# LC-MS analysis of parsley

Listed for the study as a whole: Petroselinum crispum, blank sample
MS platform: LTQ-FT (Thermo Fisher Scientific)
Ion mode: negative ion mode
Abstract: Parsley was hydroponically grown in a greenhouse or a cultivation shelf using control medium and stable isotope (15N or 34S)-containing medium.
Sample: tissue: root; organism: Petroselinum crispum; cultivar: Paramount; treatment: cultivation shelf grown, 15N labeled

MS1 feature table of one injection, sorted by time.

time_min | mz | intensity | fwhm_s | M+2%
40.62 | 777.2243 | 3.3e4 | 26 | 11
40.62 | 412.0966 | 2.4e4 | 28 | -
40.62 | 497.2238 | 2.4e4 | 16 | -
40.62 | 573.2190 | 1.4e4 | 16 | -
40.66 | 593.1875 | 2.0e4 | 26 | -
40.66 | 505.1928 | 1.7e4 | 30 | 11
40.66 | 495.2083 | 1.2e4 | 16 | -
40.70 | 491.0500 | 5.7e4 | 17 | -
40.73 | 367.1034 | 4.7e4 | 23 | -
40.73 | 679.1877 | 2.0e4 | 23 | -
40.73 | 659.1826 | 1.8e4 | 19 | -
40.73 | 823.1934 | 1.7e4 | 23 | -
40.73 | 811.1570 | 1.6e4 | 19 | -
40.73 | 567.2295 | 1.6e4 | 21 | -
40.77 | 613.2136 | 6.4e4 | 19 | -
40.77 | 589.1772 | 5.7e4 | 26 | -
40.77 | 995.2680 | 2.7e4 | 19 | 12
40.77 | 535.1821 | 2.6e4 | 23 | -
40.77 | 695.2186 | 2.1e4 | 19 | -
40.77 | 781.2193 | 1.5e4 | 26 | 19
40.77 | 646.1620 | 1.4e4 | 24 | -
40.77 | 613.1773 | 1.4e4 | 19 | -
40.77 | 417.1766 | 1.2e4 | 19 | -
40.81 | 877.2403 | 3.3e4 | 16 | 12
40.81 | 501.1616 | 2.0e4 | 14 | -
40.81 | 683.2554 | 1.9e4 | 14 | -
40.81 | 415.1608 | 1.5e4 | 16 | -
40.81 | 471.2082 | 1.2e4 | 14 | -
40.85 | 461.1664 | 6.3e4 | 14 | -
40.89 | 757.2556 | 4.5e4 | 16 | 10
40.93 | 623.1978 | 5.6e4 | 27 | -
40.97 | 359.0806 | 2.2e4 | 28 | -
40.97 | 341.1241 | 1.6e4 | 16 | -
41.01 | 581.1875 | 1.7e4 | 23 | -
41.01 | 571.2033 | 1.4e4 | 16 | -
41.01 | 669.2034 | 1.4e4 | 16 | -
41.01 | 841.2046 | 1.2e4 | 18 | -
41.05 | 477.1978 | 1.9e4 | 18 | -
41.05 | 624.2013 | 1.7e4 | 32 | -
41.05 | 761.2657 | 1.4e4 | 18 | -
41.05 | 615.2290 | 1.1e4 | 20 | -
41.08 | 525.2191 | 2.6e4 | 18 | -
41.08 | 517.1563 | 2.0e4 | 18 | -
41.08 | 513.1614 | 1.2e4 | 18 | -
41.12 | 811.2876 | 1.6e4 | 13 | -
41.12 | 973.3778 | 1.5e4 | 11 | -
41.12 | 697.2347 | 1.3e4 | 20 | -
41.12 | 617.2084 | 1.2e4 | 16 | -
41.15 | 511.1458 | 2.6e4 | 20 | -
41.15 | 685.2345 | 1.8e4 | 18 | -
41.15 | 639.2505 | 1.7e4 | 16 | -
41.15 | 363.1117 | 1.7e4 | 30 | -
41.19 | 371.1346 | 6.3e4 | 14 | -
41.19 | 533.1877 | 4.4e4 | 14 | -
41.19 | 663.2269 | 3.1e4 | 14 | -
41.19 | 1067.3847 | 1.5e4 | 11 | -
41.19 | 596.1835 | 1.2e4 | 14 | -
41.23 | 629.2087 | 5.1e4 | 18 | 7
41.23 | 487.0916 | 1.5e4 | 25 | -
41.23 | 923.3774 | 1.4e4 | 12 | -
41.23 | 887.2966 | 1.3e4 | 12 | -
41.27 | 389.1818 | 4.3e4 | 16 | -
41.27 | 761.2875 | 2.1e4 | 14 | -
41.27 | 521.1878 | 1.7e4 | 22 | -
41.31 | 597.1461 | 4.9e4 | 24 | -
41.31 | 647.1826 | 2.7e4 | 24 | -
41.31 | 725.2060 | 1.7e4 | 18 | 23
41.31 | 649.1803 | 1.4e4 | 16 | -
41.31 | 835.3244 | 1.2e4 | 18 | -
41.34 | 281.0664 | 6.6e4 | 7 | -
41.34 | 895.3241 | 5.5e4 | 11 | 15
41.34 | 491.1770 | 3.1e4 | 18 | -
41.34 | 837.3400 | 2.7e4 | 13 | -
41.34 | 815.2616 | 2.1e4 | 11 | -
41.38 | 773.2145 | 2.3e4 | 15 | -
41.38 | 833.3081 | 2.0e4 | 13 | -
41.38 | 603.1568 | 1.6e4 | 29 | -
41.38 | 465.2341 | 1.5e4 | 15 | -
41.41 | 861.2671 | 4.0e4 | 13 | -
41.41 | 805.2922 | 3.0e4 | 13 | -
41.41 | 851.2618 | 2.2e4 | 15 | -
41.41 | 519.1640 | 1.6e4 | 27 | 23
41.41 | 567.2084 | 1.6e4 | 20 | -
41.41 | 747.3078 | 1.5e4 | 13 | -
41.41 | 181.0713 | 1.4e4 | 68 | -
41.45 | 743.2768 | 3.5e4 | 13 | -
41.45 | 461.2030 | 1.5e4 | 15 | -
41.49 | 785.2506 | 1.9e4 | 22 | -
41.49 | 623.1829 | 1.7e4 | 17 | -
41.49 | 619.2007 | 1.7e4 | 15 | -
41.49 | 609.1462 | 1.5e4 | 17 | -
41.49 | 587.0381 | 1.2e4 | 20 | -
41.52 | 552.1570 | 2.8e4 | 15 | -
41.52 | 961.3558 | 1.3e4 | 13 | -
41.52 | 381.0264 | 1.2e4 | 29 | -
41.52 | 643.2604 | 1.2e4 | 13 | -
41.52 | 969.3257 | 1.2e4 | 11 | -
41.56 | 575.2346 | 2.2e4 | 13 | -
41.56 | 819.2714 | 1.6e4 | 33 | -
41.60 | 353.0513 | 5.9e4 | 33 | -
41.60 | 959.3192 | 2.0e4 | 11 | -
41.60 | 609.1955 | 1.9e4 | 20 | -
41.63 | 563.1406 | 4.9e4 | 24 | -
41.63 | 471.1872 | 3.6e4 | 20 | -
41.63 | 753.2614 | 2.1e4 | 15 | -
41.67 | 549.1252 | 3.9e4 | 31 | -
41.67 | 643.0971 | 1.9e4 | 22 | -
41.67 | 805.2557 | 1.2e4 | 13 | -
41.67 | 775.2662 | 1.2e4 | 13 | -
41.71 | 447.1508 | 6.2e4 | 17 | -
41.71 | 607.1669 | 3.2e4 | 13 | -
41.71 | 705.2034 | 2.8e4 | 13 | -
41.71 | 503.1773 | 2.6e4 | 15 | -
41.71 | 423.1297 | 1.9e4 | 20 | -
41.74 | 1099.3316 | 1.7e4 | 24 | -
41.74 | 403.1611 | 1.7e4 | 20 | -
41.78 | 585.1461 | 2.8e4 | 17 | -
41.78 | 505.1927 | 2.6e4 | 17 | -
41.78 | 749.2297 | 2.1e4 | 13 | -
41.78 | 699.2505 | 2.0e4 | 17 | -
41.81 | 585.1824 | 3.7e4 | 20 | -
41.85 | 605.1726 | 2.0e4 | 17 | -
41.85 | 595.1882 | 1.2e4 | 15 | -
41.89 | 651.1927 | 4.5e4 | 15 | 6
41.89 | 373.1867 | 3.5e4 | 18 | -
41.89 | 737.2299 | 2.1e4 | 24 | -
41.89 | 1107.3215 | 1.4e4 | 15 | 29
41.92 | 743.2766 | 6.0e4 | 15 | 7
41.92 | 589.1773 | 5.4e4 | 20 | -
41.92 | 613.2136 | 2.5e4 | 16 | -
41.92 | 835.3604 | 2.4e4 | 16 | -
41.92 | 923.2832 | 1.5e4 | 13 | -
41.92 | 1015.3672 | 1.2e4 | 11 | -
41.92 | 399.1296 | 1.2e4 | 22 | -
42.00 | 595.1668 | 6.9e4 | 18 | -
42.00 | 521.1303 | 4.2e4 | 18 | -
42.00 | 531.1719 | 3.8e4 | 15 | -
42.03 | 567.1355 | 6.6e4 | 15 | 4
42.07 | 583.2243 | 2.2e4 | 36 | -
42.07 | 501.1746 | 1.9e4 | 16 | -
42.07 | 726.1962 | 1.6e4 | 18 | -
42.11 | 625.3072 | 1.8e4 | 13 | -
42.14 | 733.2915 | 4.6e4 | 13 | 9
42.14 | 857.3660 | 1.9e4 | 11 | -
42.14 | 411.1193 | 1.8e4 | 18 | -
42.14 | 181.0717 | 1.7e4 | 89 | -
42.14 | 661.1803 | 1.6e4 | 16 | -
42.14 | 367.1294 | 1.2e4 | 18 | -
42.18 | 629.2083 | 1.6e4 | 18 | -
42.22 | 387.1295 | 2.7e4 | 18 | -
42.22 | 593.2086 | 2.2e4 | 38 | -
42.22 | 667.2139 | 2.0e4 | 20 | -
42.22 | 371.1347 | 1.7e4 | 16 | -
42.22 | 341.1240 | 1.5e4 | 18 | -
42.22 | 1117.3779 | 1.3e4 | 18 | 24
42.26 | 501.1614 | 2.7e4 | 16 | -
42.26 | 593.2812 | 1.5e4 | 18 | -
42.26 | 589.1196 | 1.3e4 | 14 | -
42.26 | 345.1554 | 1.2e4 | 18 | -
42.26 | 493.1926 | 1.2e4 | 16 | -
42.29 | 695.2187 | 2.5e4 | 22 | -
42.29 | 479.2134 | 2.3e4 | 22 | -
42.29 | 575.2348 | 1.6e4 | 16 | -
42.29 | 599.1983 | 1.3e4 | 18 | -
42.33 | 585.1822 | 7.0e4 | 18 | -
42.33 | 641.2086 | 1.6e4 | 16 | -
42.37 | 421.0809 | 4.3e4 | 20 | -
42.37 | 367.1034 | 3.5e4 | 22 | -
42.37 | 727.2452 | 1.3e4 | 13 | -
42.44 | 465.2342 | 4.0e4 | 18 | -
42.44 | 959.3767 | 2.4e4 | 13 | -
42.44 | 528.2298 | 2.0e4 | 16 | -
42.44 | 987.2786 | 1.6e4 | 16 | -
42.44 | 595.2736 | 1.5e4 | 16 | -
42.48 | 623.1745 | 1.7e4 | 18 | -
42.52 | 551.1771 | 3.3e4 | 20 | -
42.52 | 485.2784 | 2.4e4 | 13 | -
42.52 | 683.2192 | 2.2e4 | 13 | -
42.55 | 547.2397 | 3.0e4 | 15 | -
42.59 | 637.1774 | 3.1e4 | 24 | -
42.59 | 477.1073 | 1.3e4 | 26 | -
42.63 | 795.1988 | 4.8e4 | 21 | 8
42.63 | 227.0771 | 1.1e4 | 37 | -
42.66 | 707.2453 | 3.2e4 | 17 | 9
42.69 | 579.2083 | 1.4e4 | 15 | -
42.73 | 535.1821 | 5.2e4 | 17 | -
42.73 | 729.2611 | 1.3e4 | 15 | -
42.76 | 431.1746 | 6.3e4 | 19 | -
42.76 | 693.2035 | 4.5e4 | 20 | 10
42.76 | 549.1619 | 2.6e4 | 17 | -
42.80 | 905.3100 | 5.5e4 | 14 | 15
42.80 | 591.1930 | 2.7e4 | 22 | -
42.80 | 535.1673 | 1.7e4 | 16 | -
42.84 | 951.3710 | 2.7e4 | 14 | -
42.84 | 849.2840 | 1.8e4 | 19 | -
42.84 | 489.1617 | 1.6e4 | 14 | -
42.84 | 1027.4071 | 1.5e4 | 17 | -
42.84 | 579.1359 | 1.2e4 | 18 | -
42.88 | 1109.3751 | 4.4e4 | 15 | 20
42.88 | 703.2246 | 1.4e4 | 34 | -
42.92 | 582.1831 | 6.7e4 | 17 | 12
42.92 | 625.3084 | 6.4e4 | 12 | -
42.92 | 341.1243 | 4.9e4 | 19 | -
42.92 | 653.2092 | 3.9e4 | 19 | -
42.92 | 861.3204 | 3.4e4 | 17 | -
42.92 | 555.1642 | 2.9e4 | 22 | 36
42.92 | 549.2561 | 2.5e4 | 17 | -
42.92 | 583.1801 | 2.2e4 | 17 | -
42.92 | 181.0716 | 1.6e4 | 56 | -
42.92 | 355.0860 | 1.4e4 | 22 | -
42.92 | 723.2510 | 1.3e4 | 17 | -
42.92 | 633.1808 | 1.2e4 | 19 | -
42.96 | 515.1778 | 3.5e4 | 17 | 17
42.96 | 1169.4255 | 2.4e4 | 12 | 26
42.96 | 1085.3487 | 1.9e4 | 10 | -
42.96 | 113.0403 | 1.5e4 | 19 | -
42.96 | 595.2034 | 1.3e4 | 40 | -
42.96 | 566.1834 | 1.3e4 | 15 | -
43.00 | 575.1986 | 4.7e4 | 15 | -
43.00 | 413.1456 | 3.3e4 | 19 | -
43.00 | 371.1349 | 2.3e4 | 17 | -
43.00 | 561.1832 | 2.2e4 | 17 | -
43.00 | 751.2680 | 1.8e4 | 15 | -
43.04 | 1239.3889 | 3.3e4 | 12 | 25
43.04 | 181.0715 | 1.5e4 | 77 | -
43.04 | 227.0774 | 1.4e4 | 52 | -
43.04 | 593.1880 | 1.3e4 | 22 | -
43.12 | 357.1194 | 1.7e4 | 14 | -
43.16 | 421.0811 | 6.5e4 | 24 | 4
43.16 | 733.2113 | 2.0e4 | 12 | -
43.16 | 599.1620 | 1.2e4 | 19 | -
43.20 | 593.1513 | 2.7e4 | 14 | -
43.20 | 623.2633 | 2.3e4 | 28 | -
43.20 | 583.2244 | 1.8e4 | 21 | -
43.24 | 609.1462 | 2.1e4 | 16 | -
43.24 | 695.2186 | 1.9e4 | 56 | -
43.27 | 565.1565 | 3.8e4 | 21 | -
43.27 | 741.2244 | 2.6e4 | 16 | -
43.27 | 509.2240 | 2.3e4 | 18 | -
43.27 | 547.1308 | 1.3e4 | 18 | -
43.27 | 593.2088 | 1.3e4 | 21 | -
43.31 | 533.1335 | 4.1e4 | 19 | -
43.31 | 775.2452 | 2.2e4 | 18 | -
43.35 | 495.2083 | 2.5e4 | 14 | -
43.39 | 473.1665 | 2.9e4 | 16 | -
43.39 | 589.2137 | 2.1e4 | 16 | -
43.39 | 683.1817 | 1.3e4 | 16 | -
43.39 | 571.2187 | 1.3e4 | 30 | -
43.39 | 475.1223 | 1.3e4 | 19 | -
43.43 | 695.1825 | 5.2e4 | 14 | 8
43.43 | 519.1720 | 3.5e4 | 16 | -
43.43 | 819.2717 | 2.2e4 | 16 | -
43.43 | 533.1875 | 1.8e4 | 11 | -
43.43 | 849.2463 | 1.7e4 | 16 | -
43.47 | 519.1123 | 6.3e4 | 21 | -
43.47 | 689.2447 | 4.9e4 | 28 | 7
43.47 | 443.0290 | 3.4e4 | 21 | -
43.47 | 595.2246 | 2.2e4 | 47 | -
43.47 | 637.1772 | 1.4e4 | 14 | -
43.47 | 181.0719 | 1.2e4 | 21 | -
43.50 | 621.2019 | 6.9e4 | 16 | -
43.50 | 575.1984 | 5.5e4 | 16 | -
43.50 | 579.2086 | 1.7e4 | 19 | -
43.50 | 647.2190 | 1.7e4 | 16 | -
43.50 | 1193.3807 | 1.4e4 | 14 | -
43.50 | 1139.3117 | 1.1e4 | 14 | -
43.54 | 1239.3870 | 7.0e4 | 12 | 21
43.54 | 371.1347 | 3.3e4 | 16 | -
43.54 | 413.1453 | 2.7e4 | 21 | -
43.54 | 547.2401 | 2.0e4 | 16 | -
43.54 | 975.3003 | 1.8e4 | 14 | -
43.59 | 819.2932 | 1.6e4 | 14 | -
43.59 | 653.1719 | 1.5e4 | 18 | 17
43.59 | 669.2192 | 1.2e4 | 18 | -
43.62 | 277.0613 | 4.8e4 | 7 | -
43.62 | 711.2507 | 3.8e4 | 14 | -
43.62 | 595.2973 | 1.8e4 | 14 | -
43.62 | 607.1670 | 1.7e4 | 18 | -
43.62 | 655.2241 | 1.5e4 | 18 | 42
43.62 | 527.2349 | 1.2e4 | 14 | -
43.66 | 897.2566 | 3.4e4 | 15 | -
43.70 | 453.1402 | 3.8e4 | 15 | -
43.70 | 347.1170 | 2.9e4 | 22 | 10
43.70 | 1085.3887 | 2.6e4 | 15 | 22
43.70 | 1109.3416 | 1.8e4 | 13 | 18
43.70 | 471.1507 | 1.4e4 | 18 | -
43.73 | 813.2513 | 3.0e4 | 15 | -
43.73 | 805.2563 | 2.8e4 | 18 | -
43.73 | 463.2185 | 1.4e4 | 13 | -
43.73 | 697.2343 | 1.1e4 | 15 | -
43.77 | 741.2869 | 4.5e4 | 13 | -
43.77 | 687.2501 | 4.0e4 | 15 | -
43.77 | 641.2451 | 2.9e4 | 15 | -
43.77 | 919.3141 | 2.0e4 | 13 | -
43.77 | 685.2029 | 1.9e4 | 15 | -
43.84 | 205.0762 | 2.5e4 | 42 | -
43.84 | 519.1207 | 1.3e4 | 17 | -
43.88 | 533.1664 | 6.8e4 | 17 | -
43.88 | 761.2660 | 2.6e4 | 49 | -
43.88 | 599.0693 | 1.2e4 | 26 | -
43.91 | 621.1492 | 1.6e4 | 25 | -
43.95 | 1065.3782 | 2.5e4 | 15 | 18
43.95 | 465.1403 | 1.8e4 | 15 | -
43.98 | 763.2089 | 3.2e4 | 29 | -
43.98 | 205.0768 | 3.1e4 | 21 | -
43.98 | 645.1671 | 2.6e4 | 18 | -
44.02 | 554.1333 | 2.4e4 | 20 | -
44.02 | 845.2041 | 1.9e4 | 20 | -
44.02 | 579.1356 | 1.7e4 | 20 | -
44.02 | 803.2402 | 1.5e4 | 18 | -
44.05 | 181.0714 | 1.5e4 | 25 | -
44.05 | 591.2658 | 1.4e4 | 22 | -
44.05 | 276.0643 | 1.2e4 | 36 | -
44.09 | 569.2450 | 2.0e4 | 14 | -
44.13 | 543.1721 | 2.0e4 | 19 | -
44.13 | 693.2029 | 1.4e4 | 18 | -
44.17 | 819.2920 | 1.6e4 | 16 | -
44.17 | 887.2872 | 1.2e4 | 21 | -
44.17 | 1003.2625 | 1.2e4 | 16 | -
44.21 | 771.1983 | 4.8e4 | 14 | 8
44.21 | 591.0120 | 2.0e4 | 40 | -
44.21 | 593.1511 | 1.7e4 | 19 | -
44.21 | 547.1458 | 1.6e4 | 16 | -
44.21 | 551.2711 | 1.6e4 | 14 | -
44.25 | 609.2188 | 6.6e4 | 19 | 5
44.25 | 481.2291 | 2.3e4 | 18 | -
44.25 | 549.2191 | 1.2e4 | 16 | -
44.29 | 565.1926 | 2.4e4 | 16 | -
44.29 | 603.1567 | 2.0e4 | 20 | -
44.29 | 435.1872 | 1.6e4 | 16 | -
44.29 | 613.2499 | 1.5e4 | 14 | -
44.29 | 507.1507 | 1.2e4 | 14 | -
44.33 | 687.2287 | 3.1e4 | 20 | 12
44.37 | 509.2240 | 3.4e4 | 31 | -
44.37 | 475.1820 | 2.6e4 | 18 | -
44.37 | 415.0881 | 2.4e4 | 20 | -
44.37 | 387.1659 | 1.9e4 | 16 | -
44.40 | 559.1668 | 2.7e4 | 20 | -
44.40 | 683.1822 | 1.2e4 | 16 | -
44.47 | 599.1980 | 6.2e4 | 18 | 7
44.47 | 549.2554 | 4.7e4 | 16 | -
44.47 | 417.1765 | 1.5e4 | 35 | -
44.47 | 741.2243 | 1.2e4 | 16 | -
44.51 | 595.2970 | 5.8e4 | 13 | 5
44.51 | 729.1927 | 2.5e4 | 17 | -
44.55 | 473.0394 | 1.6e4 | 24 | -
44.59 | 514.1202 | 2.5e4 | 20 | -
44.59 | 661.2707 | 2.3e4 | 20 | -
44.59 | 581.1643 | 2.0e4 | 18 | -
44.59 | 705.2248 | 1.9e4 | 13 | -
44.59 | 593.2814 | 1.9e4 | 33 | -
44.59 | 585.1823 | 1.8e4 | 16 | -
44.59 | 961.2255 | 1.4e4 | 13 | -
44.59 | 613.2133 | 1.3e4 | 18 | -
44.62 | 487.1820 | 2.2e4 | 15 | -
44.62 | 621.1818 | 2.0e4 | 20 | -
44.65 | 509.1301 | 1.8e4 | 20 | -
44.65 | 441.1976 | 1.8e4 | 13 | -
44.65 | 821.2874 | 1.2e4 | 18 | -
44.69 | 641.2086 | 1.2e4 | 15 | -
44.73 | 1013.3305 | 1.8e4 | 18 | -
44.73 | 1059.3366 | 1.2e4 | 20 | -
44.73 | 741.1880 | 1.2e4 | 15 | -
44.77 | 565.1563 | 4.4e4 | 16 | -
44.77 | 611.1617 | 2.9e4 | 14 | -
44.77 | 431.0984 | 2.2e4 | 16 | -
44.77 | 605.1855 | 1.8e4 | 18 | 13
44.77 | 589.0867 | 1.5e4 | 26 | -
44.77 | 551.1408 | 1.2e4 | 15 | -
44.80 | 549.2555 | 3.4e4 | 18 | -
44.80 | 593.2087 | 2.0e4 | 18 | -
44.80 | 561.1997 | 1.4e4 | 492 | -
44.84 | 561.1825 | 4.4e4 | 16 | -
44.84 | 781.2302 | 1.5e4 | 16 | -
44.84 | 665.3029 | 1.4e4 | 13 | -
44.84 | 833.2877 | 1.4e4 | 16 | -
44.88 | 387.1660 | 6.6e4 | 17 | -
44.88 | 863.3195 | 4.6e4 | 13 | -
44.88 | 431.1559 | 3.9e4 | 13 | -
44.88 | 525.1830 | 1.9e4 | 17 | -
44.88 | 494.1516 | 1.8e4 | 17 | -
44.88 | 443.1924 | 1.5e4 | 15 | -
44.88 | 513.2555 | 1.4e4 | 11 | -
44.92 | 553.2292 | 2.7e4 | 15 | -
44.92 | 841.2808 | 2.5e4 | 13 | -
44.92 | 181.0719 | 1.6e4 | 104 | -
44.92 | 565.1776 | 1.2e4 | 13 | -
44.92 | 471.1508 | 1.1e4 | 15 | -
44.95 | 843.2574 | 6.1e4 | 13 | 11
44.95 | 687.2292 | 4.7e4 | 15 | 8
44.95 | 479.1198 | 3.8e4 | 15 | -
44.95 | 801.2617 | 3.0e4 | 32 | -
44.95 | 503.2138 | 1.7e4 | 15 | -
44.95 | 549.1829 | 1.2e4 | 20 | -
44.99 | 617.1726 | 3.9e4 | 17 | -
44.99 | 901.2998 | 3.6e4 | 13 | -
44.99 | 643.2607 | 2.3e4 | 13 | -
45.02 | 591.2658 | 1.2e4 | 28 | -
45.06 | 1411.3891 | 5.9e4 | 15 | 30
45.06 | 615.1933 | 2.3e4 | 17 | -
